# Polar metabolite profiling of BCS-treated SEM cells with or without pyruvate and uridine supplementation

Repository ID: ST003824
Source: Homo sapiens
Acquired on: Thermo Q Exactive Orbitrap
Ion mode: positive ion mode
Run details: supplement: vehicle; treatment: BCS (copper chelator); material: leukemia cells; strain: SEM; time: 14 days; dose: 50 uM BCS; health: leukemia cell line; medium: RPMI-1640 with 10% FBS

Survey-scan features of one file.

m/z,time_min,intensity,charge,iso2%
270.147,8.36,2.7e5,-,-
721.048,8.36,2.7e5,-,-
245.065,8.36,2.4e5,-,-
194.084,8.36,2.4e5,-,-
158.044,8.36,2.2e5,-,-
293.097,8.36,2.1e5,-,-
658.062,8.36,1.9e5,-,-
140.034,8.36,1.9e5,-,-
294.081,8.36,1.8e5,-,-
182.027,8.36,1.7e5,-,-
495.061,8.36,1.7e5,-,-
344.039,8.36,1.7e5,-,-
244.081,8.36,1.7e5,-,-
79.228,8.36,1.5e5,-,-
130.061,8.36,1.4e5,-,-
607.057,8.36,1.4e5,-,-
384.148,8.36,1.3e5,-,-
259.092,8.36,1.3e5,-,-
79.007,8.36,1.3e5,-,-
289.030,8.36,1.3e5,-,-
552.057,8.36,1.3e5,-,-
228.097,8.36,1.2e5,-,-
219.061,8.36,1.2e5,-,-
206.066,8.36,1.2e5,-,-
231.144,8.36,1.2e5,-,-
261.060,8.36,1.1e5,-,-
289.054,8.36,1.1e5,-,-
79.450,8.36,1.1e5,-,-
119.034,8.36,1.1e5,-,-
605.060,8.36,1.1e5,-,-
184.073,8.36,1.1e5,-,-
118.013,8.36,1.0e5,-,-
134.018,8.36,9.8e4,-,-
139.075,8.36,9.8e4,-,-
296.096,8.36,9.7e4,-,-
143.033,8.36,9.5e4,-,-
88.063,8.36,9.4e4,-,-
168.068,8.36,9.3e4,-,-
397.042,8.36,8.7e4,-,-
329.046,8.36,8.5e4,-,-
335.014,8.36,8.2e4,-,-
142.049,8.36,7.9e4,-,-
200.037,8.36,7.9e4,-,-
276.194,8.36,7.9e4,-,-
283.077,8.36,7.8e4,-,-
79.672,8.36,6.5e4,-,-
228.122,8.36,5.9e4,-,-
343.003,8.36,5.9e4,-,-
257.076,8.38,5.8e5,1,-
233.076,8.38,4.2e5,-,-
250.091,8.38,3.9e5,-,-
360.211,8.38,3.6e5,-,-
247.043,8.38,3.5e5,-,-
235.092,8.38,2.8e5,-,-
236.013,8.38,2.8e5,-,-
406.129,8.38,2.1e5,-,-
289.040,8.38,1.9e5,-,-
660.058,8.38,1.8e5,-,-
359.011,8.38,1.6e5,-,-
162.076,8.38,1.6e5,-,-
180.050,8.38,1.5e5,-,-
194.102,8.38,1.5e5,-,-
215.016,8.38,1.5e5,-,-
89.107,8.38,1.4e5,-,-
278.086,8.38,1.4e5,-,-
364.066,8.38,1.3e5,-,-
234.096,8.38,1.2e5,-,-
314.033,8.38,1.2e5,-,-
172.024,8.38,1.2e5,-,-
118.050,8.38,1.2e5,-,-
554.051,8.38,1.1e5,-,-
132.029,8.38,1.1e5,-,-
268.102,8.38,9.9e4,-,-
656.065,8.38,9.7e4,-,-
322.075,8.38,9.6e4,-,-
603.062,8.38,9.6e4,-,-
213.094,8.38,9.0e4,-,-
129.138,8.38,8.9e4,-,-
220.081,8.38,8.9e4,-,-
609.055,8.38,8.8e4,-,-
305.057,8.38,8.7e4,-,-
301.052,8.38,8.4e4,-,-
339.045,8.38,8.3e4,-,-
216.086,8.38,7.9e4,-,-
270.117,8.38,7.9e4,-,-
154.086,8.38,7.6e4,-,-
143.045,8.38,7.0e4,-,-
172.060,8.38,6.9e4,-,-
244.117,8.38,5.4e4,-,-
230.005,8.41,2.5e5,-,-
203.052,8.41,1.3e5,-,-
399.085,8.41,1.2e5,-,-
414.043,8.41,1.1e5,-,-
301.076,8.41,1.1e5,-,-
432.053,8.41,8.0e4,-,-
185.092,8.41,7.6e4,-,-
284.098,8.41,7.2e4,-,-
174.997,8.41,7.2e4,-,-
362.064,8.41,7.2e4,-,-
303.067,8.41,6.5e4,-,-
246.000,8.43,3.1e5,-,-
319.075,8.43,2.9e5,-,-
409.075,8.43,1.8e5,-,-
415.026,8.43,1.2e5,-,-
236.149,8.43,1.1e5,-,-
166.090,8.43,1.0e5,-,-
472.237,8.43,7.1e4,-,-
174.087,8.43,5.9e4,-,-
284.196,8.43,5.4e4,-,-
347.056,8.43,5.3e4,-,-
148.096,8.46,2.6e5,-,-
134.081,8.46,2.4e5,-,-
196.073,8.46,2.0e5,-,-
146.081,8.46,1.4e5,-,-
321.091,8.46,5.4e4,-,-
391.126,8.46,5.2e4,-,-
96.044,8.46,4.2e4,-,-
192.086,8.48,2.3e5,-,-
277.102,8.51,1.4e5,-,-
302.097,8.51,8.9e4,-,-
236.112,8.51,7.6e4,-,-
261.120,8.51,4.8e4,-,-
666.127,8.53,5.9e5,1,-
314.083,8.53,3.5e5,1,-
322.105,8.53,1.8e5,-,-
688.105,8.53,8.7e4,-,-
330.057,8.53,6.5e4,-,-
332.074,8.53,5.5e4,-,-
247.139,8.56,3.9e5,1,-
123.988,8.56,2.0e5,-,-
143.995,8.56,7.1e4,-,-
230.113,8.56,5.8e4,-,-
219.097,8.58,3.0e5,-,-
563.107,8.58,2.1e5,-,-
164.066,8.58,9.0e4,-,-
346.122,8.58,5.9e4,-,-
191.102,8.61,2.1e5,-,-
185.963,8.61,1.7e5,-,-
205.118,8.61,1.5e5,-,-
201.086,8.61,4.6e4,-,-
307.025,8.61,4.3e4,-,-
344.107,8.64,2.2e5,-,-
185.055,8.64,1.5e5,-,-
225.048,8.64,1.2e5,-,-
187.107,8.64,1.1e5,-,-
431.381,8.64,4.1e4,-,-
125.071,8.66,1.3e5,-,-
311.107,8.66,1.3e5,-,-
327.101,8.66,1.1e5,-,-
120.069,8.66,5.8e4,-,-
198.042,8.66,4.5e4,-,-
78.067,8.69,6.2e5,-,-
274.091,8.69,5.7e5,1,-
292.102,8.69,4.2e5,-,-
88.112,8.69,2.1e5,-,-
124.072,8.69,1.5e5,-,-
348.067,8.69,1.3e5,-,-
255.008,8.69,8.4e4,-,-
354.075,8.69,5.6e4,-,-
647.453,8.69,5.5e4,-,-
429.169,8.69,5.1e4,-,-
189.123,8.71,2.3e5,-,-
123.040,8.71,1.6e5,-,-
196.063,8.71,1.6e5,-,-
246.144,8.71,8.2e4,-,-
191.127,8.71,6.7e4,-,-
452.319,8.71,6.5e4,-,-
581.006,8.71,6.3e4,-,-
582.985,8.71,5.9e4,-,-
179.037,8.71,5.3e4,-,-
252.143,8.71,4.4e4,-,-
177.054,8.71,4.2e4,-,-
132.025,8.74,1.5e5,-,-
165.082,8.74,1.2e5,-,-
328.112,8.74,1.2e5,-,-
172.096,8.74,1.2e5,-,-
117.075,8.74,7.9e4,-,-
293.009,8.74,7.9e4,-,-
131.162,8.74,7.8e4,-,-
115.094,8.74,7.3e4,-,-
203.175,8.74,5.9e4,-,-
159.157,8.74,5.0e4,-,-
165.113,8.74,4.7e4,-,-
758.210,8.74,4.7e4,-,-
164.143,8.74,4.3e4,-,-
207.158,8.74,4.3e4,-,-
132.060,8.76,3.9e5,-,-
132.059,8.76,2.0e5,-,-
157.073,8.76,1.9e5,-,-
401.211,8.76,9.8e4,-,-
211.018,8.76,8.6e4,-,-
461.356,8.76,7.3e4,-,-
178.058,8.76,7.3e4,-,-
82.052,8.76,7.1e4,-,-
80.049,8.76,6.6e4,-,-
117.082,8.76,6.4e4,-,-
139.017,8.76,6.4e4,-,-
240.107,8.76,6.2e4,-,-
513.124,8.76,5.9e4,-,-
236.997,8.76,5.7e4,-,-
